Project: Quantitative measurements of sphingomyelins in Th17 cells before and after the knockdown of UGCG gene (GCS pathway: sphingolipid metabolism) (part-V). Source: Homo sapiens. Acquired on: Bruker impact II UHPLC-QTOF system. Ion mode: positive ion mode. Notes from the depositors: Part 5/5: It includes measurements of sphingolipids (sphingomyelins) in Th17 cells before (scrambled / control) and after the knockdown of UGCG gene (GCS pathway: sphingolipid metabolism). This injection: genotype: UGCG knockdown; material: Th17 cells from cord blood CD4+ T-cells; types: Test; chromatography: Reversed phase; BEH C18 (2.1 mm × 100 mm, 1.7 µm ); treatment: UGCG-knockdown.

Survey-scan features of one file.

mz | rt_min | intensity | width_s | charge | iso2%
852.433 | 6.49 | 1.0e3 | 3 | - | -
745.169 | 6.49 | 8.0e2 | 3 | - | -
210.897 | 6.49 | 7.8e2 | 15 | - | -
549.425 | 6.50 | 5.0e3 | 6 | 1 | -
774.538 | 6.50 | 3.9e3 | 4 | - | -
629.547 | 6.50 | 1.6e3 | 5 | 1 | -
815.534 | 6.50 | 1.4e3 | 4 | - | -
870.444 | 6.50 | 1.2e3 | 3 | 1 | 64
766.569 | 6.50 | 1.2e3 | 8 | - | -
211.084 | 6.50 | 1.1e3 | 166 | - | -
814.477 | 6.50 | 9.6e2 | 3 | - | -
796.522 | 6.50 | 9.4e2 | 5 | - | -
744.167 | 6.50 | 8.6e2 | 6 | - | -
790.512 | 6.50 | 8.3e2 | 3 | - | -
419.313 | 6.50 | 8.2e2 | 53 | - | -
811.568 | 6.50 | 7.7e2 | 4 | - | -
814.554 | 6.51 | 2.7e3 | 23 | 1 | -
811.665 | 6.51 | 1.7e3 | 6 | 1 | -
832.491 | 6.51 | 1.4e3 | 6 | 1 | 61
899.652 | 6.51 | 9.7e2 | 8 | 2 | -
241.886 | 6.51 | 7.5e2 | 5 | - | -
618.565 | 6.52 | 2.3e3 | 4 | 1 | -
878.140 | 6.52 | 1.3e3 | 6 | 2 | -
679.476 | 6.52 | 1.2e3 | 37 | 1 | -
703.508 | 6.52 | 9.0e2 | 4 | - | -
904.557 | 6.52 | 7.4e2 | 3 | - | -
808.524 | 6.52 | 5.5e3 | 5 | 1 | 57
836.574 | 6.52 | 1.6e3 | 5 | 1 | -
794.598 | 6.52 | 1.1e3 | 8 | - | -
593.504 | 6.52 | 1.0e3 | 12 | - | -
644.578 | 6.52 | 8.9e2 | 4 | - | -
714.584 | 6.52 | 8.0e2 | 6 | - | -
876.514 | 6.53 | 1.2e3 | 6 | - | -
569.430 | 6.53 | 1.1e3 | 4 | - | -
810.558 | 6.54 | 2.8e3 | 6 | 1 | -
534.522 | 6.54 | 1.9e3 | 4 | - | -
666.638 | 6.54 | 1.1e3 | 4 | - | -
877.638 | 6.54 | 1.1e3 | 7 | 1 | -
826.533 | 6.54 | 1.1e3 | 4 | - | -
574.515 | 6.54 | 1.0e3 | 3 | - | -
675.514 | 6.54 | 9.2e2 | 9 | - | -
476.305 | 6.54 | 8.6e2 | 23 | - | -
866.472 | 6.54 | 8.6e2 | 2 | - | -
782.509 | 6.55 | 3.9e3 | 4 | - | -
691.489 | 6.55 | 1.9e3 | 13 | 1 | -
878.542 | 6.55 | 1.7e3 | 5 | 1 | -
823.534 | 6.55 | 1.4e3 | 4 | 1 | -
670.558 | 6.55 | 1.1e3 | 9 | - | -
242.879 | 6.55 | 9.4e2 | 19 | - | -
894.517 | 6.55 | 9.3e2 | 3 | - | -
657.429 | 6.55 | 8.6e2 | 7 | - | -
624.234 | 6.56 | 5.0e3 | 4 | 1 | 41
549.486 | 6.56 | 3.5e3 | 5 | 1 | -
784.508 | 6.56 | 2.5e3 | 5 | 1 | -
850.495 | 6.56 | 1.5e3 | 4 | - | -
567.496 | 6.56 | 1.4e3 | 5 | - | -
311.256 | 6.56 | 1.4e3 | 9 | - | -
822.598 | 6.56 | 1.3e3 | 18 | - | -
803.659 | 6.56 | 1.2e3 | 9 | - | -
671.461 | 6.56 | 1.0e3 | 5 | - | -
399.324 | 6.56 | 8.2e2 | 9 | - | -
655.563 | 6.57 | 1.1e3 | 7 | - | -
745.619 | 6.57 | 4.7e3 | 5 | - | -
313.272 | 6.57 | 3.4e3 | 7 | - | -
285.241 | 6.57 | 2.0e3 | 5 | - | -
629.417 | 6.57 | 2.0e3 | 7 | 1 | 54
339.287 | 6.57 | 1.6e3 | 9 | - | -
462.296 | 6.57 | 1.2e3 | 3 | - | -
541.479 | 6.57 | 1.1e3 | 3 | - | -
834.538 | 6.57 | 8.9e2 | 8 | - | -
776.574 | 6.57 | 8.5e2 | 4 | - | -
790.587 | 6.57 | 7.5e2 | 5 | - | -
818.564 | 6.58 | 4.1e3 | 4 | 1 | -
626.533 | 6.58 | 4.0e3 | 5 | 1 | -
636.553 | 6.58 | 2.3e3 | 6 | 1 | -
774.625 | 6.58 | 1.6e3 | 3 | - | -
751.540 | 6.58 | 1.4e3 | 12 | - | -
1148.315 | 6.58 | 1.1e3 | 3 | - | -
908.728 | 6.58 | 1.1e3 | 3 | - | -
562.521 | 6.58 | 1.0e3 | 6 | - | -
762.478 | 6.58 | 9.9e2 | 4 | - | -
766.461 | 6.58 | 9.3e2 | 4 | - | -
717.508 | 6.58 | 9.2e2 | 15 | - | -
1146.314 | 6.58 | 8.9e2 | 3 | 1 | -
405.349 | 6.58 | 8.8e2 | 16 | - | -
671.428 | 6.58 | 8.4e2 | 3 | - | -
688.836 | 6.58 | 8.0e2 | 4 | - | -
528.409 | 6.58 | 7.8e2 | 9 | - | -
696.647 | 6.59 | 5.2e3 | 4 | 1 | -
610.538 | 6.59 | 5.0e3 | 7 | 1 | -
657.483 | 6.59 | 4.0e3 | 6 | 1 | -
746.504 | 6.59 | 3.5e3 | 5 | 1 | -
641.509 | 6.59 | 2.3e3 | 5 | 1 | -
561.522 | 6.59 | 1.7e3 | 5 | - | -
700.567 | 6.59 | 9.8e2 | 29 | - | -
823.478 | 6.59 | 7.7e2 | 4 | - | -
615.493 | 6.60 | 5.8e3 | 7 | 1 | 14
740.497 | 6.60 | 1.9e3 | 5 | 1 | -
314.276 | 6.60 | 9.0e2 | 5 | - | -
571.458 | 6.60 | 8.9e2 | 11 | - | -
855.624 | 6.60 | 8.7e2 | 9 | 2 | -
802.417 | 6.60 | 7.9e2 | 3 | - | -
764.462 | 6.61 | 1.3e3 | 5 | 1 | -
840.568 | 6.61 | 1.1e3 | 24 | - | -
674.555 | 6.61 | 1.0e3 | 5 | - | -
853.587 | 6.61 | 9.1e2 | 4 | - | -
270.314 | 6.61 | 7.6e2 | 17 | - | -
466.251 | 6.61 | 7.4e2 | 7 | - | -
698.506 | 6.62 | 1.3e3 | 4 | 1 | -
876.548 | 6.62 | 1.3e3 | 6 | - | -
620.436 | 6.62 | 1.1e3 | 27 | - | -
695.483 | 6.62 | 1.1e3 | 14 | - | -
778.572 | 6.62 | 1.1e3 | 6 | 1 | -
289.255 | 6.62 | 7.3e2 | 12 | - | -
966.310 | 6.62 | 2.6e3 | 4 | 1 | 81
750.537 | 6.62 | 2.3e3 | 10 | - | -
659.483 | 6.62 | 1.3e3 | 19 | - | -
833.613 | 6.62 | 8.4e2 | 7 | 2 | -
425.363 | 6.62 | 7.8e2 | 7 | - | -
673.477 | 6.63 | 1.4e3 | 9 | 1 | -
711.529 | 6.63 | 1.4e3 | 5 | - | -
769.538 | 6.63 | 8.5e2 | 4 | - | -
226.105 | 6.63 | 8.5e2 | 4 | - | -
284.293 | 6.63 | 8.4e2 | 30 | - | -
840.644 | 6.64 | 5.3e3 | 8 | 1 | 20
706.506 | 6.64 | 1.1e3 | 13 | 1 | -
970.709 | 6.64 | 8.6e2 | 4 | - | -
669.441 | 6.64 | 8.5e2 | 3 | - | -
662.569 | 6.64 | 8.2e2 | 3 | - | -
552.504 | 6.64 | 8.2e2 | 6 | - | -
220.892 | 6.64 | 7.7e2 | 12 | - | -
798.633 | 6.65 | 2.6e3 | 8 | 1 | -
792.549 | 6.65 | 2.4e3 | 5 | - | -
485.300 | 6.65 | 8.9e2 | 17 | - | -
604.384 | 6.65 | 8.8e2 | 5 | - | -
841.574 | 6.65 | 8.0e2 | 8 | - | -
786.304 | 6.66 | 4.9e3 | 4 | 1 | 65
590.548 | 6.66 | 3.0e3 | 4 | 1 | -
836.609 | 6.66 | 2.5e3 | 8 | 1 | -
610.423 | 6.66 | 1.9e3 | 4 | 1 | 65
652.549 | 6.66 | 1.0e3 | 7 | - | -
727.542 | 6.66 | 8.9e2 | 7 | - | -
705.560 | 6.67 | 5.8e3 | 5 | 1 | -
574.538 | 6.67 | 2.9e3 | 5 | 1 | 56
558.486 | 6.67 | 1.9e3 | 5 | - | -
894.555 | 6.67 | 1.4e3 | 5 | 1 | -
918.519 | 6.67 | 1.1e3 | 4 | - | -
684.572 | 6.67 | 9.4e2 | 16 | - | -
605.381 | 6.67 | 9.0e2 | 6 | - | -
748.538 | 6.67 | 7.6e2 | 5 | - | -
516.418 | 6.67 | 7.5e2 | 13 | - | -
878.581 | 6.68 | 4.5e3 | 5 | 1 | 23
946.567 | 6.68 | 3.4e3 | 6 | 1 | -
962.540 | 6.68 | 1.9e3 | 5 | 1 | -
603.382 | 6.68 | 1.5e3 | 8 | - | -
666.503 | 6.68 | 1.4e3 | 47 | - | -
600.551 | 6.68 | 1.3e3 | 5 | - | -
908.707 | 6.68 | 9.4e2 | 9 | - | -
651.448 | 6.68 | 8.5e2 | 3 | - | -
689.527 | 6.68 | 8.3e2 | 20 | - | -
824.519 | 6.68 | 3.8e3 | 4 | 1 | 57
655.490 | 6.68 | 2.5e3 | 4 | 1 | -
582.418 | 6.68 | 1.9e3 | 7 | - | -
725.552 | 6.68 | 1.0e3 | 44 | - | -
473.397 | 6.68 | 1.0e3 | 4 | - | -
615.454 | 6.68 | 8.6e2 | 9 | - | -
466.250 | 6.68 | 7.4e2 | 16 | - | -
671.461 | 6.69 | 3.9e3 | 4 | 1 | -
852.566 | 6.69 | 3.9e3 | 3 | 1 | 30
920.552 | 6.69 | 2.5e3 | 5 | 1 | -
545.454 | 6.69 | 1.4e3 | 4 | - | -
868.541 | 6.69 | 1.0e3 | 5 | - | -
700.522 | 6.69 | 9.5e2 | 3 | - | -
734.644 | 6.69 | 9.5e2 | 3 | - | -
302.286 | 6.69 | 8.6e2 | 33 | - | -
537.485 | 6.69 | 7.8e2 | 10 | - | -
776.555 | 6.70 | 2.1e3 | 6 | 1 | -
866.659 | 6.70 | 1.8e3 | 7 | 1 | -
936.525 | 6.70 | 1.6e3 | 5 | 1 | -
739.523 | 6.70 | 8.0e2 | 7 | - | -
892.507 | 6.70 | 7.9e2 | 4 | - | -
798.539 | 6.70 | 7.9e2 | 5 | - | -
639.471 | 6.71 | 2.5e3 | 7 | 1 | -
623.498 | 6.71 | 1.6e3 | 9 | 1 | -
849.617 | 6.71 | 9.8e2 | 8 | - | -
393.294 | 6.71 | 8.5e2 | 35 | - | -
787.593 | 6.71 | 8.1e2 | 5 | - | -
275.257 | 6.71 | 8.0e2 | 13 | - | -
833.646 | 6.72 | 2.6e3 | 5 | 1 | -
955.729 | 6.72 | 1.9e3 | 4 | 1 | -
939.756 | 6.72 | 1.7e3 | 4 | 1 | -
824.649 | 6.72 | 9.0e2 | 4 | - | -
745.537 | 6.73 | 7.6e2 | 4 | - | -
929.714 | 6.73 | 9.6e2 | 3 | - | -
1030.695 | 6.73 | 9.0e2 | 35 | - | -
752.636 | 6.73 | 8.4e2 | 3 | - | -
837.680 | 6.74 | 2.0e3 | 7 | 1 | -
608.469 | 6.74 | 9.4e2 | 7 | - | -
325.319 | 6.74 | 8.1e2 | 15 | - | -
807.631 | 6.74 | 7.8e2 | 6 | - | -
633.579 | 6.75 | 2.6e3 | 7 | 1 | -
705.505 | 6.75 | 1.7e3 | 21 | - | -
567.414 | 6.75 | 1.5e3 | 5 | - | -
635.458 | 6.75 | 1.2e3 | 11 | - | -
760.460 | 6.75 | 8.5e2 | 8 | - | -
408.366 | 6.75 | 8.4e2 | 31 | - | -
529.459 | 6.76 | 2.5e3 | 9 | 1 | -
548.538 | 6.76 | 1.7e3 | 4 | 1 | -
588.530 | 6.76 | 1.3e3 | 4 | 1 | -
619.467 | 6.76 | 1.3e3 | 6 | - | -
659.595 | 6.76 | 1.1e3 | 5 | - | -
604.503 | 6.76 | 1.0e3 | 4 | - | -
786.247 | 6.76 | 8.5e2 | 4 | - | -
703.508 | 6.76 | 8.5e2 | 7 | - | -
779.148 | 6.76 | 8.1e2 | 3 | - | -
566.548 | 6.76 | 7.6e2 | 3 | - | -
764.542 | 6.76 | 7.5e2 | 5 | - | -
799.245 | 6.77 | 1.8e3 | 4 | 1 | 53
577.477 | 6.77 | 1.1e3 | 7 | - | -
667.510 | 6.77 | 1.1e3 | 9 | - | -
759.380 | 6.77 | 7.4e2 | 4 | - | -
593.448 | 6.78 | 2.0e3 | 7 | - | -
742.278 | 6.78 | 1.7e3 | 4 | 1 | 52
716.553 | 6.78 | 1.6e3 | 10 | - | -
775.590 | 6.78 | 9.7e2 | 9 | - | -
784.521 | 6.79 | 4.3e3 | 4 | 1 | 26
712.603 | 6.79 | 1.4e3 | 8 | - | -
717.558 | 6.79 | 1.3e3 | 13 | - | -
926.501 | 6.79 | 9.2e2 | 3 | - | -
913.666 | 6.79 | 7.8e2 | 6 | 2 | -
667.641 | 6.79 | 7.5e2 | 2 | - | -
483.406 | 6.79 | 7.5e2 | 13 | - | -
876.469 | 6.79 | 7.4e2 | 3 | - | -
738.546 | 6.79 | 7.4e2 | 11 | - | -
647.546 | 6.79 | 4.5e3 | 4 | 1 | 16
808.487 | 6.79 | 2.7e3 | 4 | 1 | 51
605.431 | 6.79 | 2.1e3 | 4 | 1 | -
733.536 | 6.79 | 2.0e3 | 31 | - | -
846.444 | 6.79 | 1.6e3 | 4 | 1 | 71
714.584 | 6.79 | 1.6e3 | 6 | 1 | -
806.503 | 6.79 | 1.4e3 | 5 | 1 | -
371.314 | 6.79 | 1.4e3 | 10 | - | -
858.516 | 6.79 | 1.4e3 | 4 | - | -
690.621 | 6.79 | 1.3e3 | 4 | - | -
782.616 | 6.79 | 1.3e3 | 4 | - | -
830.467 | 6.79 | 1.1e3 | 2 | - | -
795.568 | 6.79 | 9.0e2 | 9 | - | -
889.480 | 6.79 | 7.4e2 | 3 | - | -
867.500 | 6.80 | 1.5e3 | 4 | 1 | 69
742.615 | 6.80 | 1.1e3 | 3 | - | -
709.508 | 6.80 | 1.0e3 | 26 | - | -
589.457 | 6.80 | 8.3e2 | 6 | - | -
875.465 | 6.80 | 7.8e2 | 3 | - | -
742.532 | 6.81 | 2.9e3 | 4 | 1 | 22
579.532 | 6.81 | 1.1e3 | 4 | - | -
352.244 | 6.82 | 8.8e2 | 34 | - | -
734.502 | 6.82 | 8.8e2 | 2 | - | -
439.380 | 6.82 | 7.7e2 | 5 | - | -
738.621 | 6.82 | 7.5e2 | 6 | - | -
593.431 | 6.83 | 4.9e3 | 6 | 1 | 23
802.629 | 6.83 | 2.3e3 | 7 | - | -
794.564 | 6.83 | 1.9e3 | 7 | - | -
412.264 | 6.83 | 1.1e3 | 75 | - | -
242.879 | 6.83 | 7.4e2 | 10 | - | -
577.456 | 6.84 | 1.6e3 | 6 | 1 | -
530.511 | 6.84 | 1.4e3 | 4 | - | -
667.521 | 6.84 | 1.2e3 | 5 | - | -
513.486 | 6.84 | 1.1e3 | 3 | - | -
535.467 | 6.84 | 9.5e2 | 4 | - | -
679.522 | 6.84 | 9.0e2 | 3 | - | -
690.539 | 6.84 | 8.3e2 | 6 | - | -
806.600 | 6.84 | 8.0e2 | 4 | - | -
683.498 | 6.85 | 2.2e3 | 4 | 1 | -
745.637 | 6.85 | 1.5e3 | 4 | - | -
662.569 | 6.85 | 1.1e3 | 4 | - | -
891.654 | 6.85 | 9.1e2 | 6 | 2 | -
535.333 | 6.85 | 8.5e2 | 5 | - | -
725.519 | 6.85 | 7.9e2 | 13 | - | -
551.441 | 6.85 | 7.3e2 | 5 | - | -
803.632 | 6.85 | 1.4e3 | 8 | - | -
280.161 | 6.85 | 7.6e2 | 8 | - | -
581.245 | 6.86 | 5.1e3 | 4 | 1 | 101
562.251 | 6.86 | 1.9e3 | 4 | 1 | 107
756.631 | 6.86 | 1.5e3 | 5 | 1 | -
517.294 | 6.86 | 1.3e3 | 4 | - | -
519.293 | 6.86 | 1.2e3 | 3 | - | -
706.507 | 6.86 | 1.1e3 | 8 | - | -
494.455 | 6.86 | 7.9e2 | 4 | - | -
814.684 | 6.87 | 2.1e3 | 6 | - | -
585.243 | 6.87 | 1.5e3 | 4 | - | -
636.638 | 6.87 | 9.5e2 | 4 | - | -
226.104 | 6.87 | 8.5e2 | 19 | - | -
528.172 | 6.87 | 8.2e2 | 7 | - | -
596.220 | 6.87 | 8.2e2 | 9 | - | -
671.112 | 6.87 | 7.6e2 | 2 | - | -
458.345 | 6.87 | 7.4e2 | 8 | - | -
275.256 | 6.88 | 9.0e2 | 46 | - | -
721.587 | 6.89 | 9.5e2 | 31 | - | -
431.239 | 6.89 | 8.5e2 | 30 | - | -
363.075 | 6.89 | 7.9e2 | 9 | - | -
569.362 | 6.89 | 7.7e2 | 12 | - | -
869.642 | 6.89 | 7.6e2 | 5 | 2 | -
530.170 | 6.90 | 1.0e3 | 9 | - | -
818.185 | 6.90 | 8.5e2 | 9 | 1 | -
571.458 | 6.90 | 8.4e2 | 13 | - | -
798.598 | 6.90 | 4.1e3 | 4 | 1 | 16
1041.326 | 6.90 | 1.8e3 | 4 | 1 | 51
826.666 | 6.90 | 1.0e3 | 6 | 1 | -
362.924 | 6.90 | 7.8e2 | 13 | - | -
704.411 | 6.90 | 7.6e2 | 16 | - | -
666.462 | 6.90 | 7.5e2 | 28 | - | -
646.595 | 6.91 | 1.7e3 | 5 | 1 | -
1040.325 | 6.91 | 1.4e3 | 4 | - | -
698.589 | 6.91 | 1.3e3 | 11 | 1 | -
368.218 | 6.91 | 1.1e3 | 130 | - | -
742.617 | 6.91 | 9.9e2 | 6 | - | -
796.616 | 6.91 | 8.6e2 | 3 | - | -
333.298 | 6.91 | 7.8e2 | 16 | - | -
603.522 | 6.92 | 5.2e3 | 5 | 1 | -
643.525 | 6.92 | 5.1e3 | 5 | 1 | 12
799.666 | 6.92 | 4.8e3 | 5 | 1 | 28
588.549 | 6.92 | 3.4e3 | 7 | - | -
719.521 | 6.92 | 3.1e3 | 7 | 1 | -
683.463 | 6.92 | 1.2e3 | 7 | - | -
627.485 | 6.92 | 1.0e3 | 4 | - | -
745.537 | 6.92 | 8.3e2 | 13 | - | -
289.255 | 6.92 | 7.7e2 | 15 | - | -
565.455 | 6.93 | 2.1e3 | 4 | 1 | -
549.483 | 6.93 | 1.7e3 | 5 | - | -
786.574 | 6.93 | 1.3e3 | 5 | - | -
623.617 | 6.93 | 1.1e3 | 2 | - | -
776.574 | 6.93 | 1.0e3 | 151 | - | -
637.465 | 6.93 | 9.3e2 | 25 | - | -
311.255 | 6.93 | 7.8e2 | 7 | - | -
577.516 | 6.94 | 5.2e3 | 5 | 1 | -
675.493 | 6.94 | 4.2e3 | 6 | 1 | 29
657.449 | 6.94 | 3.4e3 | 4 | 1 | 47
339.287 | 6.94 | 3.1e3 | 5 | 1 | -
595.527 | 6.94 | 2.7e3 | 4 | 1 | -
509.490 | 6.94 | 1.8e3 | 4 | - | -
770.601 | 6.94 | 1.6e3 | 5 | 1 | -
654.564 | 6.95 | 2.4e3 | 8 | - | -
690.600 | 6.95 | 1.1e3 | 15 | - | -
615.453 | 6.95 | 1.0e3 | 99 | - | -
543.338 | 6.95 | 7.7e2 | 13 | - | -
702.514 | 6.95 | 1.3e3 | 12 | - | -
695.555 | 6.95 | 1.1e3 | 7 | 1 | -
757.634 | 6.95 | 9.0e2 | 4 | - | -
399.324 | 6.96 | 3.0e3 | 5 | 1 | -
655.565 | 6.96 | 2.0e3 | 8 | 1 | -
569.508 | 6.96 | 1.7e3 | 4 | 1 | -
831.690 | 6.96 | 1.4e3 | 9 | 1 | -
619.446 | 6.96 | 1.3e3 | 5 | - | -
936.758 | 6.96 | 1.0e3 | 4 | - | -
341.304 | 6.96 | 9.5e2 | 6 | - | -
749.533 | 6.96 | 8.1e2 | 6 | - | -
860.322 | 6.97 | 3.3e3 | 4 | 1 | 64
752.553 | 6.97 | 2.8e3 | 6 | 1 | 22
951.480 | 6.97 | 2.5e3 | 4 | 1 | 99
866.523 | 6.97 | 2.0e3 | 4 | 1 | 77
667.504 | 6.97 | 1.9e3 | 7 | 1 | -
777.364 | 6.97 | 1.8e3 | 3 | - | -
937.467 | 6.97 | 1.4e3 | 4 | 1 | 66
805.445 | 6.97 | 1.2e3 | 4 | - | -
589.553 | 6.97 | 9.8e2 | 8 | - | -
711.533 | 6.97 | 9.0e2 | 17 | - | -
651.531 | 6.97 | 8.8e2 | 4 | - | -
768.532 | 6.97 | 7.8e2 | 5 | - | -
839.336 | 6.97 | 7.4e2 | 2 | - | -
756.587 | 6.98 | 5.8e3 | 6 | 1 | 23
832.409 | 6.98 | 4.0e3 | 4 | 1 | 55
1054.639 | 6.98 | 3.3e3 | 4 | 1 | 92
777.414 | 6.98 | 3.0e3 | 4 | 1 | 48
831.350 | 6.98 | 2.3e3 | 4 | 1 | 48
782.465 | 6.98 | 2.0e3 | 4 | 1 | 59
829.351 | 6.98 | 1.9e3 | 5 | 1 | -
829.445 | 6.98 | 1.8e3 | 5 | 1 | -
833.320 | 6.98 | 1.6e3 | 3 | - | -
575.498 | 6.98 | 1.4e3 | 8 | 1 | -
793.340 | 6.98 | 1.2e3 | 3 | - | -
1116.560 | 6.98 | 1.0e3 | 4 | - | -
728.527 | 6.98 | 1.0e3 | 6 | - | -
778.570 | 6.98 | 1.0e3 | 4 | 1 | -
535.506 | 6.98 | 9.0e2 | 6 | - | -
919.455 | 6.98 | 8.9e2 | 4 | - | -
798.451 | 6.98 | 8.8e2 | 4 | - | -
893.477 | 6.98 | 8.4e2 | 3 | - | -
796.452 | 6.98 | 8.2e2 | 2 | - | -
868.674 | 6.99 | 2.7e3 | 6 | 1 | -
831.455 | 6.99 | 1.7e3 | 4 | 1 | -
933.469 | 6.99 | 1.5e3 | 4 | 1 | 70
865.326 | 6.99 | 1.1e3 | 3 | - | -
894.689 | 6.99 | 9.9e2 | 7 | 1 | -
867.326 | 6.99 | 9.8e2 | 3 | - | -
797.443 | 6.99 | 9.3e2 | 5 | - | -
1118.561 | 6.99 | 9.1e2 | 4 | - | -
283.174 | 6.99 | 7.6e2 | 12 | - | -
972.727 | 7.00 | 3.3e3 | 4 | 1 | 24
701.509 | 7.00 | 2.5e3 | 12 | - | -
782.602 | 7.00 | 1.7e3 | 10 | 1 | -
